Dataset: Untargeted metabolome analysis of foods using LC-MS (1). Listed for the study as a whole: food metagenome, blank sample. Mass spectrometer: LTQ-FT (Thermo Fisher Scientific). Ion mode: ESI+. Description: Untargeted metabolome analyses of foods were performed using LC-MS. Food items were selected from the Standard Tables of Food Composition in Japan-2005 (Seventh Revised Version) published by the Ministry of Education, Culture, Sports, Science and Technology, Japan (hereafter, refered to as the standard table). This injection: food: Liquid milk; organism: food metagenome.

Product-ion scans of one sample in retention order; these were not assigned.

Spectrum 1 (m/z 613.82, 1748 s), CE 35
mass, Relative intensity
541.7623, 100
364.3997, 83
577.0214, 82
594.8534, 71
570.7828, 64
583.5500, 56
584.3256, 45
411.1986, 37
572.4691, 37
482.3658, 25
549.1459, 17
356.2065, 15
604.3425, 13
575.8923, 11
455.7294, 10
516.8736, 8

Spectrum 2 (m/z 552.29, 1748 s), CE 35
mass, Relative intensity
472.2066, 100
530.5303, 86
504.5061, 80
486.0829, 70
463.7432, 65
494.8011, 55
477.4127, 40
544.0807, 26
254.1979, 23
532.1226, 20
533.8246, 18
487.0018, 15
422.2645, 14

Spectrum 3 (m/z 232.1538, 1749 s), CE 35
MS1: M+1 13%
mass, Relative intensity
173.0357, 100
84.9342, 40
190.9800, 7

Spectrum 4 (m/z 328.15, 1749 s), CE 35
mass, Relative intensity
310.2141, 100
184.1386, 39
103.9940, 19
216.1325, 5

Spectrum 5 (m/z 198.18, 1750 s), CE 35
mass, Relative intensity
83.0317, 100
97.0374, 93
180.1042, 64
120.9748, 59
111.0029, 52
80.9339, 52
156.8209, 50
92.9701, 50
162.9095, 37
106.9778, 35
94.9788, 34
113.9926, 30
79.0382, 24
128.0335, 24
100.0139, 24
141.9550, 23
125.0741, 21
181.1849, 16
72.0817, 16
135.1185, 16
156.2041, 12
105.0811, 12
109.0733, 11
109.8983, 10
70.9339, 9
84.0811, 7
69.0664, 6

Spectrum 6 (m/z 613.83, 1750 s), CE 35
mass, Relative intensity
575.3876, 100
592.5714, 100
601.8984, 56
425.4596, 21
547.4601, 17
483.4376, 16
599.3210, 9
595.1884, 8
241.2122, 6

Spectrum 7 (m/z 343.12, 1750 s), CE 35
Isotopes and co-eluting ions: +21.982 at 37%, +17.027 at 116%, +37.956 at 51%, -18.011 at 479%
mass, Relative intensity
324.9499, 100
308.1378, 38
288.9739, 35
307.0869, 31
312.1788, 29
325.7913, 21
290.1692, 20
181.1708, 16
297.3551, 15
138.8912, 14
144.9275, 10
163.8877, 8

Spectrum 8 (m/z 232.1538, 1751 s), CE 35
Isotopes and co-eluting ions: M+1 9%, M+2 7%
mass, Relative intensity
173.0458, 100
84.8822, 34
190.9810, 7
144.1424, 5

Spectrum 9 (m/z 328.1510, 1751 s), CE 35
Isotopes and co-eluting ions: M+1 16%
mass, Relative intensity
310.1810, 100
184.0122, 45
104.0307, 14

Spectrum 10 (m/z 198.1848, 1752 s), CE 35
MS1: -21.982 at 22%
mass, Relative intensity
106.9644, 100
121.0355, 85
82.9631, 61
97.0723, 55
95.0545, 32
110.0733, 29
81.0237, 29
128.0502, 28
134.9722, 24
125.0497, 19
180.1356, 19
113.9362, 18
163.0999, 16
110.9717, 15
99.8543, 14
138.1766, 13
124.1324, 10
68.9633, 10
157.0352, 10
98.0118, 8
125.9502, 6
156.1676, 5
88.0475, 5

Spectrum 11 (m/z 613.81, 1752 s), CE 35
mass, Relative intensity
575.6634, 100
536.1097, 20
579.1351, 19
531.0989, 18
567.5413, 15
448.3617, 8
502.5218, 8
360.7272, 6
595.0364, 5

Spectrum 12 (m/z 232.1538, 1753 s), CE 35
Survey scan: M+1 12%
mass, Relative intensity
172.9744, 100
84.9094, 32
191.0264, 5

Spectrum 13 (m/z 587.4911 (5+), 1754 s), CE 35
mass, Relative intensity
774.6990, 100
694.1921, 90
1991.3948, 90
1985.6749, 62
516.8655, 55
1988.2277, 47
1993.3885, 44
658.6346, 44
633.0026, 39
1996.9691, 31
1990.1525, 28
463.5155, 19
439.5621, 18
1969.7483, 14
690.4453, 13
1926.9413, 13
1992.2908, 11
694.9590, 11
1933.9598, 10
775.6415, 9
1956.9880, 9
1959.1827, 9
462.8159, 8
691.1047, 8
1898.4032, 8
1976.3513, 8
557.5670, 7
1999.3684, 7
517.6737, 6
1886.0968, 6
1996.1210, 6
1998.6561, 6
1922.5833, 6
1987.1249, 5
422.6375, 5
839.4959, 5

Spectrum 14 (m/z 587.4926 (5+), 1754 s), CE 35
mass, Relative intensity
1924.8190, 100
1883.6497, 59
516.9367, 55
694.2086, 41
1944.0536, 37
1995.7751, 36
1911.1954, 32
1904.7751, 30
463.2589, 29
1964.6190, 29
1984.3352, 28
775.1218, 25
1985.4104, 24
774.4911, 23
1874.5648, 22
1981.4291, 19
1905.7704, 17
1882.0548, 17
1994.3612, 14
439.4506, 11
658.4675, 10
1908.3536, 10
633.0674, 9
1775.3849, 8
1965.3090, 8
1992.2878, 8
1996.7194, 7
1854.0720, 7
1975.2380, 6
1942.8177, 6
1928.6956, 5
694.9861, 5
1917.8870, 5
422.6245, 5
1952.7439, 5
690.5615, 5

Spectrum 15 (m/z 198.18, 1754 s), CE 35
mass, Relative intensity
83.0300, 100
96.9268, 84
179.9334, 71
110.8780, 65
106.8870, 62
156.1561, 51
92.9441, 38
69.0907, 35
156.9094, 34
122.9279, 29
85.9866, 28
120.9594, 26
162.9743, 26
95.0931, 24
127.8494, 19
113.9895, 18
73.9804, 18
79.0208, 18
136.9852, 15
72.0643, 13
109.0950, 9
133.0938, 7
138.1290, 5
181.0130, 5
142.1707, 5

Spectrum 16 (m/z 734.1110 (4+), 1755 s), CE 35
mass, Relative intensity
1989.0741, 100
1997.3536, 93
633.0236, 69
1975.7946, 52
1957.1202, 33
835.8651, 32
1972.2762, 19
1988.1115, 19
1968.1102, 19
1995.2932, 19
1936.4313, 15
1967.3990, 15
1910.5406, 14
1932.2205, 14
1985.3539, 13
1919.7133, 12
774.7181, 12
1992.7369, 12
1957.8170, 12
1997.9701, 12
1849.3953, 11
1934.6125, 11
1911.5442, 10
1925.2687, 9
694.1501, 9
1950.7572, 9
591.8205, 8
1970.1324, 8
1990.5414, 8
887.1182, 7
1956.2052, 7
1916.8146, 6
1984.6805, 6
633.9615, 6
1994.1019, 5
757.0492, 5

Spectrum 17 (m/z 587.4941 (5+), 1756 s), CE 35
mass, Relative intensity
694.2122, 100
1993.0746, 92
516.8563, 84
1944.9486, 81
1915.4285, 63
1975.2120, 53
774.4946, 48
658.5084, 45
775.1583, 39
1884.2784, 38
1904.7743, 37
1957.6302, 36
462.8718, 33
1989.0167, 32
1962.9425, 29
633.1889, 26
1985.4135, 25
1987.0253, 22
1965.4650, 20
1994.6088, 18
690.8154, 18
1778.9163, 17
1982.7413, 17
1972.5782, 16
1991.1360, 13
1960.0599, 11
1867.5536, 10
1955.4906, 10
439.2859, 10
726.1613, 9
1929.5413, 9
695.1671, 9
735.0295, 8
1821.9830, 8
1956.9481, 7
1861.9763, 7

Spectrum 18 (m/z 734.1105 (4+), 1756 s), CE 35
mass, Relative intensity
1959.6980, 100
1948.5486, 49
1945.0280, 45
632.8879, 22
1930.8124, 20
1894.9773, 20
1957.5804, 17
1952.1566, 16
1911.6545, 16
1976.1501, 14
835.6774, 14
1992.3060, 13
694.1574, 10
1988.1932, 9
1994.9860, 9
1909.9371, 8
836.7041, 8
633.5766, 8
1982.3322, 7
1862.5613, 7
1976.7845, 7
1923.1794, 7
1999.3907, 7
1949.2814, 7
774.7148, 6
1978.9457, 6
1898.3082, 6
1905.1212, 5
1995.9963, 5
1956.1749, 4
1927.7738, 4

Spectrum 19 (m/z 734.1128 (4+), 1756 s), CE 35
mass, Relative intensity
1969.5887, 100
1971.4753, 97
633.1275, 93
1950.1703, 84
835.4413, 45
1959.6769, 42
836.1138, 39
1997.1906, 36
1983.1134, 31
1967.0228, 30
1953.0150, 24
634.0909, 23
1907.5731, 21
774.4937, 21
1993.4618, 18
1936.9841, 18
1972.6340, 17
1940.6176, 17
694.7556, 17
1982.0555, 15
775.2466, 14
1723.1761, 14
1886.0963, 14
1897.8834, 13
1951.9540, 11
837.1144, 11
1015.3970, 11
1998.0482, 11
1161.7971, 10
1954.7950, 10
516.7377, 9
887.1586, 9
1961.9193, 9
694.0017, 8
1928.9391, 8
900.3503, 8

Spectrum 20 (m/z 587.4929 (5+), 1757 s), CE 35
mass, Relative intensity
1978.1537, 100
516.8072, 63
694.6152, 43
774.5140, 36
693.9702, 35
1979.0999, 35
1857.7721, 30
658.5263, 25
1977.5394, 24
775.1976, 22
517.5790, 17
1937.7079, 17
1965.4738, 16
1968.6041, 16
1973.0730, 15
1893.6229, 15
1990.2839, 14
632.9985, 13
463.2467, 13
1999.8556, 12
1894.6198, 9
690.8349, 8
1849.8206, 7
1879.9601, 6
1948.2760, 6
1921.0033, 6
686.3035, 6
1921.7804, 6
1852.8585, 6
1943.9078, 5
439.7840, 5
835.3431, 5
1955.6946, 5
1988.7853, 5
422.6422, 4
695.3843, 4

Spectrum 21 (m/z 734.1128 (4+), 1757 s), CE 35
mass, Relative intensity
1972.0989, 100
1992.7815, 73
1978.4359, 65
1958.9309, 58
1966.6146, 36
632.8903, 32
1977.2927, 30
1907.2708, 23
1910.5900, 23
1989.2052, 22
1976.4597, 21
1963.0365, 21
835.6668, 18
1960.2434, 16
1988.0370, 15
1890.3362, 14
694.3391, 14
1993.8038, 12
1878.2321, 12
1951.0505, 11
1970.1550, 11
1948.0974, 10
887.2986, 9
1932.8756, 9
1996.1316, 8
1995.0046, 8
1893.0148, 7
1927.9603, 7
1962.1429, 7
1987.2755, 6
633.7834, 6
1942.7938, 5
944.6689, 5
661.1099, 4
1940.1119, 4
1985.6530, 4

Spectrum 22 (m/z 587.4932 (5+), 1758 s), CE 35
mass, Relative intensity
774.4421, 100
516.9944, 94
694.0479, 77
1974.2380, 70
1939.5842, 69
463.1195, 68
658.6822, 58
775.3417, 46
1969.7333, 38
1968.0504, 31
1971.0551, 31
1993.0822, 29
1857.1947, 28
1900.9176, 25
1994.3146, 25
633.2783, 23
1931.6747, 22
1964.0016, 21
1899.9779, 20
685.7948, 19
1914.0199, 18
694.9250, 18
1962.4913, 16
1899.2057, 15
1838.2689, 14
551.6939, 14
691.5081, 14
557.4172, 14
690.3926, 13
1916.9597, 12
726.2393, 12
1978.9213, 12
1995.8201, 12
1784.0408, 11
1954.8280, 11
659.9360, 11

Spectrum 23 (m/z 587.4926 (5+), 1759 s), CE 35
mass, Relative intensity
1991.0104, 100
1981.4606, 97
1970.2010, 72
1984.6910, 59
1996.6189, 51
1983.9646, 48
1924.6063, 41
694.1675, 30
774.4772, 29
516.7734, 26
1840.6136, 18
658.4529, 15
1973.7050, 13
1988.5251, 12
1957.8976, 10
463.1392, 10
1866.7235, 9
1837.4860, 8
1931.2010, 8
1985.4962, 8
1992.6107, 8
1994.3552, 7
775.2907, 6
1934.3577, 6
1968.9836, 6
633.6340, 6
439.2239, 5
1932.1625, 5
1820.2858, 5
1920.5452, 5
1897.7917, 5
1982.7908, 5
514.4659, 5
1963.8768, 5
1847.3827, 4
517.6999, 4

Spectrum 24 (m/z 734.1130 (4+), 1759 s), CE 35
mass, Relative intensity
1935.6257, 100
1974.5793, 89
633.0364, 56
1915.6080, 54
1959.4988, 50
1992.9456, 38
1985.1075, 25
1941.0084, 25
835.7238, 25
1987.2869, 22
1977.0099, 21
1996.0382, 20
1838.4276, 20
1968.7365, 15
1864.7448, 14
1998.8905, 13
836.4777, 13
1916.3182, 13
774.4225, 12
1991.4906, 11
1945.7045, 11
1883.2772, 11
634.0565, 9
1917.3883, 9
1874.8580, 9
1892.2351, 9
1963.2054, 9
1846.8470, 8
694.0148, 8
887.0587, 8
1905.1520, 7
676.1331, 7
775.2925, 7
1998.0330, 7
1971.4484, 7
1918.8928, 7

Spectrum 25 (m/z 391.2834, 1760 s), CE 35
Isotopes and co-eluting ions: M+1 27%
mass, Relative intensity
148.9687, 100
259.1203, 50
279.2354, 50
150.0276, 44
280.1680, 40
167.0404, 35
335.7424, 23
375.2969, 14
380.8878, 13
260.7386, 12
167.8548, 12
354.6801, 9
374.2016, 9
277.8152, 7
185.0194, 7
310.3089, 5
360.2370, 5
312.1862, 5

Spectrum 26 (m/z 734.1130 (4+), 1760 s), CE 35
mass, Relative intensity
1938.6560, 100
1988.6080, 97
633.0539, 44
1993.4392, 30
1978.7751, 29
1994.5609, 28
1977.1517, 27
835.6757, 25
1957.3630, 22
1981.7367, 16
1824.7159, 16
1853.5105, 15
774.6160, 15
680.1144, 15
1967.3879, 15
1992.5983, 15
1929.9481, 13
1984.6505, 13
1941.6315, 12
1974.9407, 10
684.6327, 9
1956.0774, 9
1980.5297, 8
1887.4608, 8
887.7485, 8
1916.9982, 7
715.9013, 7
1999.9924, 6
1857.8313, 6
694.0760, 6
616.1440, 5
1937.7556, 5
1997.7986, 4
1979.6285, 4
1857.1536, 4

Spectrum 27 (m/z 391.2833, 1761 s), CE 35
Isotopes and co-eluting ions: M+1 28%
mass, Relative intensity
258.9153, 100
149.0774, 87
379.9736, 77
279.9634, 75
150.0700, 66
332.0720, 66
167.0489, 63
333.2832, 53
373.9124, 26
278.9052, 24
341.2744, 21
168.1836, 20
260.8384, 17
361.1788, 10
350.8932, 10
356.0222, 6

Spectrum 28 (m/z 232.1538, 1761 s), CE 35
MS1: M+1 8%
mass, Relative intensity
191.8122, 100
174.0413, 78
173.0582, 43
85.8766, 21
217.9935, 9
214.9753, 6
194.8094, 5

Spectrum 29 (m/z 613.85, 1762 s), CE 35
mass, Relative intensity
575.5455, 100
433.3815, 63
596.0460, 46
577.0023, 18
553.5136, 12
555.8686, 11
498.9858, 11
531.0319, 11
447.8071, 10
507.1626, 9
505.7895, 7
524.0829, 7

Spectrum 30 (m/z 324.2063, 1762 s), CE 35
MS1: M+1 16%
mass, Relative intensity
269.2103, 100
268.1995, 17
288.7875, 12
212.1198, 5

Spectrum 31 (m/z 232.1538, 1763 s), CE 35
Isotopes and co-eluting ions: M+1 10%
mass, Relative intensity
174.0871, 100
191.8788, 70
172.9635, 41
84.8936, 35
85.9569, 16
209.9065, 8
217.9347, 6
214.9660, 5

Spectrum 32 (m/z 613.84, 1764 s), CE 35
mass, Relative intensity
604.6813, 100
575.4619, 70
190.8901, 43
501.2761, 31
484.3052, 29
482.3818, 28
595.0089, 27
588.2260, 26
438.3962, 17
569.4548, 17
292.0414, 15

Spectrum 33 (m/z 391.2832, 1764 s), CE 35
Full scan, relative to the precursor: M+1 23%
mass, Relative intensity
148.9091, 100
279.9457, 88
278.8370, 86
251.1946, 24
150.0188, 13
233.2038, 12
188.0624, 8

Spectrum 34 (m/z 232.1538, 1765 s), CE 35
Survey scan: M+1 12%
mass, Relative intensity
174.0708, 100
191.8208, 83
173.0831, 43
84.9699, 32
86.0041, 14
209.8537, 9
155.9755, 4
144.9366, 4
215.0078, 4
217.7858, 4

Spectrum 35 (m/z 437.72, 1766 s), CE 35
mass, Relative intensity
388.4350, 100
339.7354, 34
340.3864, 17
371.2947, 12
418.9102, 9
359.9096, 9
260.9160, 5
393.8580, 5
308.9655, 5
392.3518, 4

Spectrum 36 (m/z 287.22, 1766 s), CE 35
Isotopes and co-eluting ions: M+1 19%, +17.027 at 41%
mass, Relative intensity
269.1793, 100
225.0273, 73
246.1029, 67
228.9442, 52
270.1440, 51
251.1042, 37
258.7113, 28
160.9915, 24
225.8901, 21
174.8965, 17
106.9893, 14
241.0441, 12
215.2546, 11
189.0251, 10
199.2410, 9
244.0146, 8
217.0258, 8
178.8031, 8
170.9625, 4

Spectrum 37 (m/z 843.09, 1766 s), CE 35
mass, Relative intensity
392.3699, 100

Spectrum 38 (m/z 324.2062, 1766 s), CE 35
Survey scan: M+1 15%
mass, Relative intensity
269.2324, 100
289.0445, 32
268.2063, 25
213.1343, 6
307.1092, 6

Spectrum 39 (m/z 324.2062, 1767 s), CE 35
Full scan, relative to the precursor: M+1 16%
mass, Relative intensity
268.1309, 100

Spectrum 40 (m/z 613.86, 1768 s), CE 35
mass, Relative intensity
600.5864, 100
533.0162, 36
545.6268, 33
530.7620, 25
361.1705, 22
573.6677, 18
178.2216, 17
517.1518, 17
420.1371, 15
356.2540, 14
523.7662, 11
578.0563, 10
269.2648, 9
425.4105, 6
577.0792, 6
438.1915, 6
